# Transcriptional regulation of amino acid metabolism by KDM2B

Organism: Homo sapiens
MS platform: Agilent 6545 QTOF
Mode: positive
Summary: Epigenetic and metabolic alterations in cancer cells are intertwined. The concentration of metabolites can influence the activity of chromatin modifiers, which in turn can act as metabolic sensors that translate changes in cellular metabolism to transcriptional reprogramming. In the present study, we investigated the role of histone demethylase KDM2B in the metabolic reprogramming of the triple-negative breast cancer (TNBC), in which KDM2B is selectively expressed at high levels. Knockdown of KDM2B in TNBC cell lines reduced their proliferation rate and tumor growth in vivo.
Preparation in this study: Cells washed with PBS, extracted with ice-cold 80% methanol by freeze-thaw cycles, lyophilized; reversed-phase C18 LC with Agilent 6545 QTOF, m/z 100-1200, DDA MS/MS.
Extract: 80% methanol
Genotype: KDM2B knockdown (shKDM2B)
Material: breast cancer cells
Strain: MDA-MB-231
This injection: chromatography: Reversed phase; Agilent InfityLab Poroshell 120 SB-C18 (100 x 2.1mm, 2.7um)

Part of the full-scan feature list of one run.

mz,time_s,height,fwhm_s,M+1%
230.1745,605,3.2e5,13,-
195.1377,605,2.3e5,21,-
258.2059,605,2.1e5,13,-
83.0860,606,4.2e5,166,-
234.2054,607,6.6e5,5,-
190.1431,607,3.7e5,5,-
173.1168,607,2.4e5,6,-
218.1745,608,1.7e5,5,-
478.1064,610,1.0e6,4,24
160.0421,610,4.8e5,3,-
297.0895,610,3.2e5,5,18
510.0441,610,2.5e5,5,22
335.1052,610,2.0e5,6,-
509.0357,610,1.8e5,4,-
540.0780,610,1.6e5,4,-
334.2212,611,5.1e5,6,17
452.2022,611,1.7e5,5,-
180.1015,611,1.6e5,66,-
207.1587,611,1.5e5,5,-
450.1683,612,4.7e5,5,21
306.1906,612,3.1e5,41,-
136.0616,612,3.0e5,42,-
316.2113,612,1.6e5,7,-
290.1954,613,2.2e5,39,15
163.0750,613,1.5e6,10,11
401.2609,613,3.8e5,5,41
262.1644,613,3.7e5,7,11
512.8113,613,2.4e5,5,51
652.5848,613,1.7e5,4,-
211.1324,613,1.5e5,19,-
425.7839,614,6.5e5,4,50
304.2110,614,3.7e5,15,17
325.1212,614,2.8e5,5,-
300.1801,614,1.8e5,18,-
370.1788,614,1.7e5,4,20
903.4474,614,1.5e5,5,98
486.1354,615,2.6e5,5,23
374.2163,615,2.1e5,100,20
314.1281,615,1.7e5,4,-
251.0460,616,1.8e5,10,-
